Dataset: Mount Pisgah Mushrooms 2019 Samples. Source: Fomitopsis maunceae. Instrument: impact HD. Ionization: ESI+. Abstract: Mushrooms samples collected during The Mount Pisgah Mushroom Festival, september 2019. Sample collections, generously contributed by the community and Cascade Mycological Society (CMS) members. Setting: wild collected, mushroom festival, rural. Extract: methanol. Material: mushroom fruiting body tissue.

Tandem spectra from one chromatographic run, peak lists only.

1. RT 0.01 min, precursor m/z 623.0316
289.9315 (569) 331.9433 (911) 351.9511 (619) 373.9565 (421) 393.9635 (1685) 413.9704 (984) 415.9649 (870) 455.9825 (1585) 475.9896 (1948) 477.9844 (3008) 540.0035 (8066) 541.0057 (918) 558.0153 (2639) 623.0322 (10000)

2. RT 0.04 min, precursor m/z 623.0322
331.9440 (803) 351.9525 (849) 393.9635 (1473) 413.9713 (1037) 415.9653 (1032) 455.9830 (1414) 457.9816 (528) 475.9905 (1823) 477.9854 (2738) 478.9827 (488) 540.0046 (8146) 541.0068 (862) 558.0149 (2689) 623.0322 (10000)

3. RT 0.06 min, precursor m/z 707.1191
84.0512 (494) 86.0677 (1987) 602.0170 (725) 622.0274 (10000) 623.0305 (1848) 624.0342 (370) 644.0113 (5146) 645.0178 (797) 685.9790 (327)

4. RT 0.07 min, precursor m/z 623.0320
289.9341 (564) 331.9452 (772) 351.9503 (706) 393.9629 (1516) 413.9701 (1179) 415.9654 (889) 455.9836 (1370) 457.9769 (583) 475.9883 (1712) 477.9852 (3170) 540.0028 (7674) 541.0067 (942) 558.0143 (2750) 623.0318 (10000)

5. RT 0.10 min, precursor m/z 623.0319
289.9295 (413) 331.9449 (911) 351.9502 (621) 393.9636 (1665) 413.9715 (1130) 415.9638 (1086) 455.9824 (1652) 457.9769 (551) 475.9898 (1660) 477.9863 (3024) 540.0036 (8161) 541.0063 (820) 558.0142 (2571) 623.0312 (10000)

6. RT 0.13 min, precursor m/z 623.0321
289.9312 (488) 331.9440 (886) 351.9503 (615) 393.9622 (1527) 413.9715 (1081) 415.9665 (1125) 455.9813 (1437) 457.9801 (503) 475.9901 (1539) 477.9845 (2690) 540.0038 (8205) 541.0063 (817) 558.0156 (2661) 623.0314 (10000)

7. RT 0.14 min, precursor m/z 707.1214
86.0672 (1799) 602.0166 (804) 622.0275 (10000) 623.0302 (2422) 644.0100 (6685) 645.0178 (2043) 646.0124 (495)

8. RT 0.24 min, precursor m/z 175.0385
60.0261 (196) 70.0344 (10000) 71.0166 (371) 71.0362 (403) 72.0523 (196) 80.9635 (210) 97.0496 (212) 112.0609 (536) 116.0440 (1165) 130.0733 (4751) 131.0757 (350) 157.0875 (215) 158.0717 (1343)

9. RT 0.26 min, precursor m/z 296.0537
71.0417 (214) 86.0675 (2482) 95.0324 (141) 104.0804 (10000) 105.0838 (414) 154.1131 (176) 198.1054 (103) 236.9767 (2296) 237.9806 (109) 238.9767 (135) 296.0533 (824)

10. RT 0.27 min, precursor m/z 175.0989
70.0342 (10000) 71.0198 (242) 71.0388 (185) 72.0502 (195) 84.0526 (285) 86.0320 (238) 97.0374 (173) 98.0342 (310) 112.0607 (646) 116.0447 (740) 130.0728 (2219) 158.0698 (540) 163.0777 (183) 175.0997 (643)

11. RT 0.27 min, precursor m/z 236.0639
86.0312 (2603) 96.9994 (1032) 98.0332 (1510) 148.9889 (7866) 149.9913 (607) 150.9896 (583) 162.0216 (10000) 163.0274 (623) 164.0207 (1344) 164.0492 (1531) 177.0462 (4934) 199.0932 (822) 223.0676 (664) 236.0645 (2255)

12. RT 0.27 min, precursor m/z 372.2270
95.0328 (3735) 96.0360 (340) 148.9895 (211) 154.1122 (10000) 155.1158 (852) 165.0710 (148) 174.8746 (587) 175.0989 (1425) 189.0551 (157) 198.1055 (9219) 199.1091 (739) 200.1125 (157) 205.0516 (281) 236.0626 (148)

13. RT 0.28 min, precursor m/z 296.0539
71.0419 (269) 86.0676 (3225) 87.0717 (238) 95.0331 (229) 104.0802 (10000) 105.0840 (456) 154.1129 (425) 161.9715 (106) 198.1052 (179) 236.9769 (1866) 238.9776 (114) 296.0547 (1052)

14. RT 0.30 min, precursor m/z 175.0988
70.0341 (10000) 71.0190 (619) 71.0377 (411) 86.0322 (374) 97.0365 (565) 98.0329 (436) 107.0228 (1101) 112.0607 (382) 116.0455 (1467) 130.0730 (2212) 158.0716 (572) 162.0700 (395) 163.0784 (2034) 175.0988 (762)

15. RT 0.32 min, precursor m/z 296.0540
84.0165 (165) 86.0318 (293) 86.0677 (2065) 95.0314 (205) 104.0804 (10000) 105.0847 (336) 130.0246 (268) 132.0789 (177) 191.0638 (574) 192.0660 (202) 194.0646 (212) 195.0921 (215) 236.9774 (1710) 296.0536 (676)

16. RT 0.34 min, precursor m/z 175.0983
70.0342 (10000) 71.0178 (478) 71.0358 (323) 86.0300 (349) 97.0364 (490) 107.0233 (905) 110.0709 (456) 112.0516 (528) 115.0481 (382) 116.0437 (1257) 128.0834 (347) 130.0738 (1901) 158.0706 (402) 163.0777 (1759)

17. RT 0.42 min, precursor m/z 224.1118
77.0083 (204) 91.0259 (671) 95.0215 (3257) 103.0270 (372) 109.0390 (175) 119.0239 (3647) 120.0278 (248) 121.0400 (234) 123.0193 (10000) 124.0226 (513) 147.0216 (2666) 165.0336 (1876) 209.0509 (208) 224.1114 (259)

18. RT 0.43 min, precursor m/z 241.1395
70.0342 (82) 84.0514 (454) 98.0690 (130) 114.0292 (118) 128.0835 (432) 135.0205 (92) 139.0156 (188) 144.0797 (188) 152.0492 (178) 163.0171 (82) 168.0814 (226) 196.0783 (1104) 213.1414 (124) 241.1394 (10000)

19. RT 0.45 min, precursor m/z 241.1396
70.0331 (83) 84.0521 (449) 98.0688 (159) 114.0294 (91) 128.0829 (479) 139.0168 (73) 144.0793 (177) 152.0496 (183) 163.0175 (82) 168.0811 (215) 196.0782 (1115) 197.0819 (103) 213.1430 (153) 241.1394 (10000)

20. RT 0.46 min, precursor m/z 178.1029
107.0227 (5605) 108.0263 (304) 120.0320 (825) 121.0389 (269) 123.0191 (856) 133.0290 (274) 146.0377 (215) 147.0449 (198) 148.0533 (861) 160.0538 (413) 162.0705 (1594) 163.0781 (10000) 164.0815 (870) 178.1023 (246)

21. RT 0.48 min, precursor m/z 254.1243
91.0263 (471) 93.0054 (1594) 111.0176 (414) 119.0240 (498) 121.0397 (250) 124.9754 (231) 124.9991 (249) 125.0350 (3596) 149.0376 (5796) 150.0421 (448) 153.0329 (10000) 154.0358 (652) 177.0339 (795) 195.0459 (1084)

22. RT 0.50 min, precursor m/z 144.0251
70.9641 (235) 80.0195 (171) 84.0151 (152) 84.9810 (138) 97.9785 (123) 98.9988 (233) 111.9956 (3149) 113.0035 (10000) 114.0076 (746) 115.0000 (215) 126.0126 (2285) 127.0166 (222) 128.0244 (101) 144.0249 (2810)

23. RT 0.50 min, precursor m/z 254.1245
91.0260 (421) 93.0054 (2250) 111.0184 (396) 119.0238 (543) 121.0414 (226) 124.9987 (228) 125.0351 (3955) 134.0123 (244) 149.0375 (6846) 150.0415 (512) 153.0328 (10000) 154.0356 (767) 177.0341 (660) 195.0466 (1173)

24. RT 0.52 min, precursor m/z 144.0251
70.9641 (226) 80.0199 (221) 84.0154 (303) 84.9815 (193) 85.9899 (244) 97.9790 (166) 98.9988 (365) 111.9957 (3789) 113.0035 (10000) 114.0070 (814) 126.0127 (2135) 127.0163 (160) 128.0236 (145) 144.0251 (2500)

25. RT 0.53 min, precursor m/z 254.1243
91.0261 (496) 93.0055 (1942) 110.0103 (213) 111.0176 (405) 119.0239 (521) 125.0353 (3542) 126.0381 (223) 134.0116 (236) 149.0376 (6172) 150.0418 (527) 153.0328 (10000) 154.0362 (750) 177.0347 (848) 195.0470 (914)

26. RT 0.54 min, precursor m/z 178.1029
107.0227 (5747) 108.0261 (326) 119.0244 (143) 120.0318 (919) 121.0389 (187) 133.0287 (261) 147.0452 (175) 148.0535 (914) 160.0546 (424) 162.0703 (1581) 163.0780 (10000) 164.0816 (876) 178.1028 (294)

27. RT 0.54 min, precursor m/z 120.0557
65.0083 (284) 77.0085 (4822) 78.0120 (586) 91.0257 (4604) 92.0298 (470) 93.0419 (459) 95.0218 (1917) 102.0197 (934) 103.0275 (10000) 104.0307 (1644) 105.0185 (3860) 106.0220 (360) 118.0384 (579) 120.0554 (1726)

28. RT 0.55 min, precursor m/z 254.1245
91.0260 (580) 93.0054 (1863) 110.0109 (277) 111.0189 (393) 119.0236 (390) 121.0396 (342) 125.0348 (3625) 126.0385 (261) 149.0375 (6680) 150.0401 (447) 153.0327 (10000) 154.0365 (763) 177.0347 (762) 195.0460 (969)

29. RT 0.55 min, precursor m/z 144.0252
78.9874 (400) 80.0197 (418) 84.0148 (1151) 84.9816 (191) 96.9999 (172) 98.9992 (272) 111.9958 (4246) 113.0032 (10000) 114.0081 (1118) 124.9971 (264) 126.0127 (2438) 127.0172 (294) 128.0249 (407) 144.0251 (3184)

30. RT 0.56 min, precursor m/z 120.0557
65.0083 (347) 77.0082 (5522) 78.0123 (511) 91.0258 (4705) 92.0305 (475) 93.0418 (583) 95.0214 (2546) 102.0200 (806) 103.0272 (10000) 104.0306 (1372) 105.0179 (3525) 106.0223 (327) 118.0385 (1108) 120.0560 (1686)

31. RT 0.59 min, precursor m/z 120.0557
65.0074 (525) 77.0089 (7305) 78.0118 (426) 91.0258 (4360) 92.0285 (512) 93.0424 (544) 95.0220 (2448) 102.0199 (796) 103.0269 (10000) 104.0302 (2018) 105.0187 (3135) 106.0231 (216) 118.0400 (1455) 120.0561 (2123)

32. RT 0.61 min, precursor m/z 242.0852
94.0375 (1737) 105.0439 (1775) 107.0246 (2462) 107.0567 (1622) 114.0294 (10000) 120.0544 (3282) 134.0356 (2594) 134.0728 (2251) 139.0146 (1737) 169.0405 (6623) 181.0284 (2118) 190.0670 (1775) 196.0764 (3683) 242.0850 (3586)

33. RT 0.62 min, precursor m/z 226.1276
91.0255 (630) 107.0226 (10000) 108.0269 (992) 121.0393 (1534) 123.0199 (809) 135.0207 (8813) 136.0237 (645) 137.0357 (844) 149.0370 (1963) 166.0662 (848) 167.0503 (2456) 194.0648 (774) 209.0509 (602) 226.1269 (844)

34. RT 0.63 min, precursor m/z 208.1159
132.0586 (298) 134.0363 (379) 137.0370 (3848) 138.0396 (359) 146.0354 (348) 150.0692 (4575) 151.0726 (541) 152.0503 (439) 178.0665 (6782) 179.0689 (602) 192.0829 (502) 193.0911 (10000) 194.0954 (822) 208.1159 (681)

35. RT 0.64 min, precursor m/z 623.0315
289.9315 (517) 331.9432 (833) 351.9510 (831) 393.9629 (1888) 413.9694 (1123) 415.9673 (1209) 455.9826 (1581) 457.9784 (655) 475.9893 (1593) 477.9864 (2857) 540.0043 (8316) 541.0065 (694) 558.0150 (2799) 623.0311 (10000)

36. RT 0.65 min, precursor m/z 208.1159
132.0570 (256) 134.0365 (384) 137.0365 (3450) 146.0367 (293) 150.0463 (188) 150.0686 (2947) 151.0553 (210) 152.0475 (506) 178.0661 (5859) 179.0693 (315) 192.0828 (283) 193.0911 (10000) 194.0945 (798) 208.1151 (329)

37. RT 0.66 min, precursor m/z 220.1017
69.9980 (2372) 90.0266 (5156) 95.0211 (3345) 97.9963 (3535) 113.0340 (1357) 119.0464 (1129) 124.0511 (10000) 125.0554 (1135) 130.0424 (1764) 142.0616 (1357) 176.0875 (1531) 184.0769 (1927) 186.0707 (2112) 202.0885 (2394)

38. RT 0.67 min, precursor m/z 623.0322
289.9306 (386) 331.9442 (1045) 351.9514 (658) 393.9620 (1831) 413.9699 (1072) 415.9655 (899) 455.9825 (1330) 457.9833 (377) 475.9895 (1749) 477.9855 (2952) 540.0038 (8077) 541.0062 (820) 558.0140 (2898) 623.0315 (10000)

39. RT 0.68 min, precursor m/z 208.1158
134.0364 (328) 137.0360 (3936) 138.0388 (251) 146.0362 (322) 150.0687 (3589) 151.0523 (254) 151.0717 (300) 152.0492 (266) 178.0666 (4714) 179.0690 (296) 192.0815 (340) 193.0913 (10000) 194.0951 (861) 208.1151 (307)

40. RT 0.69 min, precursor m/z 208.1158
132.0577 (226) 135.0207 (270) 137.0364 (4399) 138.0402 (333) 146.0366 (382) 150.0694 (3452) 151.0730 (253) 152.0486 (310) 178.0665 (4822) 179.0718 (414) 192.0844 (384) 193.0911 (10000) 194.0943 (770) 208.1162 (365)

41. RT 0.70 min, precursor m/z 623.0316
289.9324 (500) 329.9477 (436) 331.9454 (952) 351.9554 (477) 393.9637 (1517) 413.9720 (970) 415.9664 (1043) 455.9830 (1416) 475.9901 (1544) 477.9845 (3018) 540.0038 (8664) 541.0063 (851) 558.0155 (2641) 623.0317 (10000)

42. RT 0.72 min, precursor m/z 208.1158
91.0261 (269) 124.9983 (204) 132.0576 (252) 137.0364 (4182) 146.0368 (381) 150.0455 (217) 150.0693 (3826) 151.0725 (293) 178.0666 (5469) 179.0689 (323) 192.0836 (332) 193.0913 (10000) 194.0948 (704) 208.1166 (245)

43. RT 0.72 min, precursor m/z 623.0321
289.9288 (577) 331.9448 (991) 351.9505 (746) 393.9625 (1657) 413.9722 (904) 415.9664 (1057) 455.9836 (1511) 457.9811 (571) 475.9889 (1863) 477.9849 (3109) 540.0041 (7955) 541.0071 (751) 558.0170 (2708) 623.0312 (10000)

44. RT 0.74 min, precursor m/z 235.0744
137.0100 (153) 163.9958 (4983) 164.9985 (374) 165.9940 (267) 178.0127 (1771) 187.0659 (208) 203.0434 (192) 204.0470 (220) 205.0250 (577) 219.0413 (323) 220.0500 (10000) 221.0527 (1202) 222.0460 (369) 235.0755 (351)

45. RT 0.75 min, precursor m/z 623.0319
289.9318 (531) 331.9447 (958) 351.9517 (704) 393.9617 (1567) 413.9685 (995) 415.9657 (1134) 455.9843 (1374) 457.9770 (600) 475.9896 (1499) 477.9852 (3016) 540.0037 (8390) 541.0060 (989) 558.0145 (2604) 623.0314 (10000)

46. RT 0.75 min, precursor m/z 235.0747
136.9987 (362) 150.0145 (302) 163.9956 (5713) 164.9982 (581) 165.9924 (387) 178.0121 (2179) 179.0168 (270) 204.0486 (255) 205.0267 (673) 219.0448 (326) 220.0496 (10000) 221.0521 (1445) 222.0509 (259) 235.0732 (538)

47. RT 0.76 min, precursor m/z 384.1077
136.0371 (1293) 162.0562 (2539) 188.0383 (1208) 189.0414 (282) 192.0323 (1178) 193.0295 (289) 206.0487 (883) 207.0528 (300) 223.0758 (298) 234.0471 (1699) 247.0002 (250) 252.0582 (10000) 253.0622 (1205) 384.1132 (272)

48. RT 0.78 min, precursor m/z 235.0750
137.0020 (279) 150.0148 (409) 158.0413 (272) 163.9954 (5815) 165.0005 (330) 178.0122 (4736) 179.0139 (264) 204.0488 (265) 205.0252 (543) 219.0446 (264) 220.0499 (10000) 221.0538 (516) 222.0476 (419) 235.0743 (442)

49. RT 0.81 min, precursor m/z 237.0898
123.0015 (393) 135.9987 (265) 136.9994 (224) 148.9827 (213) 150.0163 (581) 163.9948 (1127) 176.0516 (218) 178.0124 (10000) 179.0165 (956) 180.0094 (353) 204.0468 (238) 205.0262 (320) 220.0495 (2124) 237.0905 (690)

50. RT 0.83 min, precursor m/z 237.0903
123.0026 (296) 132.9875 (214) 135.9988 (329) 148.9839 (252) 150.0142 (815) 159.9995 (359) 163.9949 (809) 176.0497 (206) 178.0123 (10000) 179.0152 (1179) 180.0078 (348) 204.0486 (264) 220.0500 (1559) 237.0897 (905)

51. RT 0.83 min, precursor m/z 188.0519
91.0268 (2070) 115.0287 (3911) 116.0345 (742) 117.0325 (1499) 118.0402 (10000) 119.0401 (742) 128.0242 (470) 139.0212 (1074) 140.0292 (582) 142.0427 (2184) 143.0494 (6304) 144.0570 (2922) 146.0378 (3550) 170.0408 (1703)

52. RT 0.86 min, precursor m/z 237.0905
123.0007 (259) 135.0212 (239) 135.9978 (345) 150.0146 (728) 158.0399 (320) 163.9967 (718) 176.0502 (192) 177.0052 (217) 178.0120 (10000) 179.0168 (1184) 180.0098 (365) 204.0466 (375) 220.0494 (1824) 237.0892 (856)

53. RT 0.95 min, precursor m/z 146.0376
90.0170 (1447) 91.0257 (10000) 111.9939 (1068) 113.0039 (4795) 114.0060 (1103) 115.0283 (3220) 117.0318 (6172) 118.0403 (6338) 126.0126 (1255) 128.0267 (2030) 143.0500 (2947) 144.0253 (1914) 144.0583 (4773) 146.0363 (1453)

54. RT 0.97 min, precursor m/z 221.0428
86.0316 (561) 107.0334 (1470) 108.0423 (5806) 120.0567 (547) 136.0378 (971) 158.0497 (303) 159.0588 (790) 160.0643 (268) 169.0404 (347) 170.0522 (284) 185.0628 (5947) 186.0706 (10000) 187.0725 (554) 221.0422 (1683)

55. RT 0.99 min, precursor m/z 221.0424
78.9978 (303) 107.0334 (2961) 108.0420 (7896) 109.0449 (366) 120.0551 (366) 130.0421 (327) 158.0480 (369) 159.0588 (704) 169.0421 (1021) 170.0498 (852) 185.0632 (8496) 186.0710 (10000) 187.0741 (778) 221.0417 (2266)

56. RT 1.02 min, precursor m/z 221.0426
81.0287 (324) 107.0341 (3145) 108.0419 (9277) 109.0419 (550) 119.0322 (349) 146.0491 (460) 159.0590 (931) 168.0353 (544) 169.0426 (622) 170.0484 (641) 185.0627 (9751) 186.0702 (10000) 187.0726 (805) 221.0418 (2114)

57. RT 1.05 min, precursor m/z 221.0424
84.9307 (444) 85.0350 (387) 105.0438 (490) 107.0343 (3098) 108.0416 (8306) 134.0484 (364) 146.0454 (364) 159.0582 (490) 169.0437 (762) 170.0514 (517) 185.0635 (8379) 186.0706 (10000) 187.0739 (640) 221.0422 (2830)

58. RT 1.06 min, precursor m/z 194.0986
117.0310 (476) 121.0149 (416) 123.0193 (7778) 135.0218 (579) 136.0282 (935) 140.9877 (464) 146.0391 (1364) 148.0204 (543) 148.0519 (452) 164.0506 (615) 178.0675 (2534) 179.0744 (10000) 180.0757 (1194) 194.0963 (850)

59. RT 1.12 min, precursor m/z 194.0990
77.0084 (522) 107.0233 (929) 123.0190 (5015) 135.0201 (972) 136.0257 (1331) 136.0488 (565) 137.0363 (522) 146.0379 (603) 160.0578 (467) 166.9789 (451) 178.0676 (2064) 179.0737 (10000) 180.0758 (1266) 194.0967 (733)

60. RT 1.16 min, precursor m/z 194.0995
97.0375 (327) 123.0193 (5029) 133.0283 (366) 135.0203 (522) 136.0273 (938) 137.0318 (415) 146.0382 (352) 149.0244 (356) 150.0694 (439) 178.0675 (1309) 179.0739 (10000) 180.0790 (952) 194.1012 (454)

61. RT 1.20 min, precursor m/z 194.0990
94.0372 (721) 98.0326 (600) 107.0246 (576) 123.0198 (4111) 124.0223 (685) 135.0198 (922) 136.0273 (576) 146.0383 (849) 160.0536 (600) 164.0485 (1152) 176.0523 (570) 178.0666 (1674) 179.0756 (10000) 180.0762 (721)

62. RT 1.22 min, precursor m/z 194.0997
98.0329 (1017) 107.0218 (1250) 123.0191 (4373) 135.0180 (1519) 136.0264 (989) 138.0406 (728) 148.0180 (586) 148.0916 (565) 160.0536 (649) 164.0522 (784) 178.0678 (1405) 179.0742 (10000) 180.0773 (1229) 194.0998 (798)

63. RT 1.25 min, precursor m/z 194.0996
79.0235 (626) 91.0260 (1152) 98.0334 (718) 107.0232 (993) 123.0199 (5991) 132.0583 (1285) 136.0314 (1010) 146.0375 (1044) 148.0180 (760) 164.0524 (734) 178.0660 (1169) 179.0733 (10000) 180.0761 (1436) 194.0990 (1486)

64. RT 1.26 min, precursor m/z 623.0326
287.9336 (454) 289.9296 (626) 331.9439 (897) 351.9508 (688) 393.9634 (1826) 413.9717 (1211) 415.9670 (1238) 455.9822 (1775) 475.9910 (2033) 477.9861 (3661) 540.0035 (8412) 541.0074 (970) 558.0147 (2880) 623.0318 (10000)

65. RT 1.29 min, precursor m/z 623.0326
289.9303 (552) 331.9441 (946) 351.9517 (755) 393.9633 (2110) 413.9697 (1320) 415.9662 (1158) 455.9837 (1554) 457.9810 (584) 475.9890 (1889) 477.9853 (3327) 540.0038 (9006) 541.0063 (1066) 558.0162 (3134) 623.0322 (10000)

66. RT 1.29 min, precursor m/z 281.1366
84.0154 (3569) 91.0260 (9360) 92.0293 (842) 105.0432 (1963) 117.0441 (10000) 130.0260 (1219) 134.0742 (1040) 152.0859 (3972) 191.0399 (1025) 217.1141 (908) 218.1026 (831) 221.0282 (2759) 263.1236 (1255) 264.1122 (938)

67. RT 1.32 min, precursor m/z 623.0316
289.9308 (613) 331.9431 (944) 351.9502 (534) 393.9626 (1979) 413.9703 (1367) 415.9665 (1021) 455.9818 (1912) 457.9783 (470) 475.9902 (1804) 477.9844 (3507) 540.0042 (9332) 541.0066 (930) 558.0160 (2925) 623.0320 (10000)

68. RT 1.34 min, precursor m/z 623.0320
289.9312 (570) 331.9456 (923) 351.9514 (701) 393.9637 (1799) 413.9713 (1235) 415.9657 (1251) 455.9817 (1653) 457.9778 (525) 475.9906 (1975) 477.9854 (3376) 540.0037 (8789) 541.0042 (809) 558.0141 (2752) 623.0322 (10000)

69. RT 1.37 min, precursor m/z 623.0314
289.9301 (662) 331.9435 (905) 351.9519 (632) 393.9637 (1593) 413.9689 (1100) 415.9647 (1009) 455.9821 (1542) 457.9772 (618) 475.9903 (1714) 477.9842 (3539) 540.0031 (8719) 541.0063 (962) 558.0151 (2907) 623.0312 (10000)

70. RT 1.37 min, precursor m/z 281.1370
84.0151 (3489) 91.0262 (10000) 105.0430 (1675) 117.0442 (8364) 118.0494 (964) 130.0241 (2177) 152.0846 (3896) 191.0408 (2539) 200.0901 (1230) 206.0670 (1000) 218.0980 (1061) 221.0275 (5693) 222.0340 (1090) 264.1114 (811)

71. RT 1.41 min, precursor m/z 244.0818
106.0376 (353) 107.0467 (439) 108.0538 (676) 118.0392 (554) 137.0040 (388) 144.0575 (481) 146.0367 (1256) 170.0761 (378) 188.0525 (399) 198.0719 (362) 216.0850 (3931) 217.0870 (330) 227.0796 (283) 244.0818 (10000)

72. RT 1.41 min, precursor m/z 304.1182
84.0150 (371) 86.0307 (909) 86.0683 (305) 136.0170 (1555) 137.0034 (347) 219.0596 (10000) 220.0630 (1041) 221.0688 (281) 252.1024 (250) 259.0928 (250)

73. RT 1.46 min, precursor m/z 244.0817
107.0453 (801) 108.0545 (889) 118.0407 (656) 137.0019 (514) 142.0415 (351) 144.0603 (776) 146.0379 (1755) 155.0497 (316) 170.0397 (343) 188.0517 (671) 188.0846 (383) 216.0844 (3289) 217.0877 (358) 244.0813 (10000)

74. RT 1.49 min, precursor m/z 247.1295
117.0327 (254) 118.0398 (3945) 119.0433 (315) 119.0593 (313) 142.0434 (244) 143.0490 (1179) 144.0578 (2303) 146.0376 (10000) 147.0442 (450) 170.0384 (1625) 188.0506 (3015) 189.0556 (300) 217.0866 (562) 245.0837 (1224)

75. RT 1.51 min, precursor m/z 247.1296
85.0005 (725) 91.0256 (620) 118.0394 (4595) 119.0446 (515) 143.0498 (925) 144.0580 (2808) 146.0380 (10000) 154.0464 (471) 170.0394 (1605) 188.0515 (3372) 199.0683 (820) 217.0872 (543) 219.0384 (393) 245.0835 (1539)

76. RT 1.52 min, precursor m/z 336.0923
190.0385 (351) 217.0285 (417) 218.0336 (2300) 219.0103 (545) 220.0491 (2258) 222.0055 (1637) 233.0214 (2349) 264.0455 (335) 275.0589 (1667) 279.0313 (799) 321.0664 (10000) 322.0698 (1390) 323.0693 (479) 336.0910 (1370)

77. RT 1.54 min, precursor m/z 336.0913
190.0412 (518) 203.9942 (731) 218.0347 (2129) 219.0053 (362) 220.0492 (1254) 222.0066 (1497) 233.0224 (2961) 275.0605 (1053) 277.0692 (476) 279.0298 (1060) 321.0670 (10000) 322.0681 (1610) 323.0678 (425) 336.0899 (1456)

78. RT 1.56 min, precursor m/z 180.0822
77.0089 (439) 79.0249 (539) 91.0271 (480) 93.0413 (1014) 103.0271 (8096) 104.0306 (678) 105.0448 (307) 107.0232 (822) 119.0472 (454) 120.0306 (298) 120.0557 (10000) 121.0435 (595) 122.0338 (366) 163.0793 (1220)

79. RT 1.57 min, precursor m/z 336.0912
178.0124 (724) 190.0371 (1052) 203.9913 (517) 218.0333 (2542) 219.0048 (1049) 220.0489 (1388) 222.0052 (2297) 233.0223 (3721) 275.0590 (1523) 279.0301 (1047) 321.0674 (10000) 322.0732 (1246) 323.0655 (585) 336.0920 (1613)

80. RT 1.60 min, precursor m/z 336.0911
190.0341 (403) 203.9949 (563) 218.0350 (2311) 219.0056 (959) 220.0494 (1256) 221.0584 (378) 222.0053 (1652) 233.0212 (2783) 275.0591 (1127) 279.0319 (671) 321.0667 (10000) 322.0701 (1863) 323.0617 (634) 336.0921 (1312)

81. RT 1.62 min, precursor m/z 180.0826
91.0264 (447) 93.0396 (369) 97.9418 (438) 102.0196 (313) 103.0277 (3667) 105.0210 (336) 107.0233 (1069) 120.0551 (10000) 121.0606 (576) 163.0799 (1479)

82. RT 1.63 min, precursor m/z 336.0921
178.0692 (404) 190.0345 (445) 203.9918 (624) 218.0345 (1383) 219.0085 (811) 220.0519 (1208) 222.0024 (856) 233.0220 (1797) 275.0596 (1661) 279.0305 (737) 321.0677 (10000) 322.0717 (1704) 323.0633 (562) 336.0909 (2057)

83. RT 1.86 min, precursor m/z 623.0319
289.9315 (415) 331.9438 (909) 351.9509 (664) 393.9639 (1730) 413.9692 (1345) 415.9658 (1215) 455.9822 (1588) 457.9774 (418) 475.9882 (1821) 477.9857 (3498) 540.0040 (8787) 541.0063 (1093) 558.0148 (2661) 623.0314 (10000)

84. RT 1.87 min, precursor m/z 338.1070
178.0133 (1014) 203.9926 (1628) 218.0330 (2244) 219.0067 (640) 220.0496 (2050) 222.0053 (4243) 233.0221 (6587) 234.0225 (618) 275.0594 (1439) 279.0307 (2544) 321.0674 (10000) 322.0711 (1682) 336.0919 (1515) 338.1075 (2435)

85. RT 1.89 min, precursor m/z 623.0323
289.9316 (469) 331.9433 (886) 351.9525 (717) 393.9635 (1850) 413.9700 (1338) 415.9668 (1283) 455.9824 (1734) 457.9770 (602) 475.9904 (1738) 477.9839 (3656) 540.0038 (8919) 541.0063 (1162) 558.0139 (3219) 623.0322 (10000)

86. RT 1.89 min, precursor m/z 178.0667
91.0257 (1224) 104.0223 (1348) 105.0436 (1591) 106.0393 (2036) 115.0283 (6108) 116.0249 (1266) 117.0317 (7178) 118.0389 (2406) 120.0562 (1387) 132.0205 (10000) 132.0571 (8970) 140.0257 (1377) 142.0424 (3384) 160.0539 (5034)

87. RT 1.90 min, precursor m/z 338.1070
178.0121 (1225) 203.9945 (2157) 218.0341 (2686) 220.0504 (1564) 222.0050 (5713) 233.0224 (7686) 234.0253 (943) 275.0591 (1100) 279.0312 (2415) 321.0679 (10000) 322.0685 (1389) 323.0664 (697) 336.0913 (1561) 338.1068 (3662)

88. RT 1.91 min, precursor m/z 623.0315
289.9311 (685) 331.9438 (1139) 351.9492 (818) 393.9629 (2233) 413.9685 (1316) 415.9663 (1326) 455.9818 (1801) 457.9792 (590) 475.9897 (2154) 477.9859 (3774) 540.0038 (9371) 541.0057 (821) 558.0162 (2982) 623.0316 (10000)

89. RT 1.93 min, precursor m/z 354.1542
125.0467 (271) 190.0091 (112) 196.0771 (127) 207.0562 (380) 224.0854 (1666) 225.0895 (179) 234.0627 (180) 235.0768 (148) 253.1001 (291) 280.0772 (317) 281.0683 (166) 306.1331 (200) 336.1478 (284) 354.1543 (10000)

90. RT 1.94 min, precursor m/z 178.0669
104.0232 (1318) 106.0385 (1514) 115.0288 (4922) 116.0258 (1324) 117.0319 (6084) 118.0386 (1782) 120.0559 (1212) 130.0405 (1443) 132.0205 (10000) 132.0565 (7046) 140.0265 (1161) 142.0427 (3323) 160.0546 (4001) 161.0582 (915)

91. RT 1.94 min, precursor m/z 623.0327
289.9322 (578) 331.9437 (820) 351.9505 (420) 393.9638 (1807) 413.9713 (898) 415.9659 (1240) 455.9838 (1487) 457.9783 (528) 475.9885 (1654) 477.9867 (3070) 540.0039 (8769) 541.0071 (718) 558.0146 (2722) 623.0318 (10000)
